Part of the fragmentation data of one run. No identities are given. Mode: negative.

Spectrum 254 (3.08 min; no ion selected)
strong (>30%): 564.5965 594.0000 693.9168 739.1711 741.0906 757.0842 836.7081
medium (5-30%): 578.7500 700.3241 820.5587

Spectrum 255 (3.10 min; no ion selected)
strong (>30%): 547.3334 564.5709 599.0854 697.9167 804.6678
medium (5-30%): 509.1668 550.4556 634.9182 702.5840 704.0833

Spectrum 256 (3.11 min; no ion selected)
strong (>30%): 513.8351 550.4797 559.2510 564.5563 565.5836 626.0703 685.0833 700.0124 766.4251
medium (5-30%): 717.0023

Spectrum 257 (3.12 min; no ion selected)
strong (>30%): 550.6308 699.6667 766.2500 791.8514 821.0000 857.7614 867.6689
medium (5-30%): 770.1669 787.7519 882.7500

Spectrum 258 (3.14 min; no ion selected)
strong (>30%): 540.2515 563.3383 564.6044 651.0903 700.7276 746.4182 759.2518 771.1764 771.8344
medium (5-30%): 603.6684

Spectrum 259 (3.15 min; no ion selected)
strong (>30%): 551.3359 564.5490 658.9167 673.1549 675.4803 716.8366 747.2532 785.7541 844.2524 847.7500

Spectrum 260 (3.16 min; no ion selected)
strong (>30%): 564.6224 700.5904 827.1683
medium (5-30%): 507.0833 551.4671 565.3884 578.7510 592.3340 769.7508 841.0840

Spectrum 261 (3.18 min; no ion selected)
strong (>30%): 503.2510 564.4262 565.4655 627.9167 659.6823 822.7588
medium (5-30%): 500.9167 671.0042 712.6737 780.8333

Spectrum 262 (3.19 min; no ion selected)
strong (>30%): 535.3356 550.5442 564.4597 575.0352 657.2554 700.4026 702.4664 734.7522 745.1722 807.7109

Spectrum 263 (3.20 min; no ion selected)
strong (>30%): 526.9206 550.4810 553.2500 564.4940 704.6702 717.0844 846.9182 857.5858
medium (5-30%): 565.4694 743.0002

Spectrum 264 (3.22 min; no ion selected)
strong (>30%): 550.6158 564.4785 571.1667 698.7595 762.6693
medium (5-30%): 565.5849 699.9167 722.8380 758.9177 815.2504

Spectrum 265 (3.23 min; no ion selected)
strong (>30%): 534.2532 564.4686 573.0837 592.3342 653.4277 748.0842
medium (5-30%): 631.5004 733.1667 763.4170 841.4260

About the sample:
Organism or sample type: Mus musculus
Instrument: TSQ Altis
Preparation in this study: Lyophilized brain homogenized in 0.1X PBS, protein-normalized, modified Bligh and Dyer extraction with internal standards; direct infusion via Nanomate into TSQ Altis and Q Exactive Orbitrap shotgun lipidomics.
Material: cerebrum (brain)
Treatment: control diet (OpenStandard Diet)
This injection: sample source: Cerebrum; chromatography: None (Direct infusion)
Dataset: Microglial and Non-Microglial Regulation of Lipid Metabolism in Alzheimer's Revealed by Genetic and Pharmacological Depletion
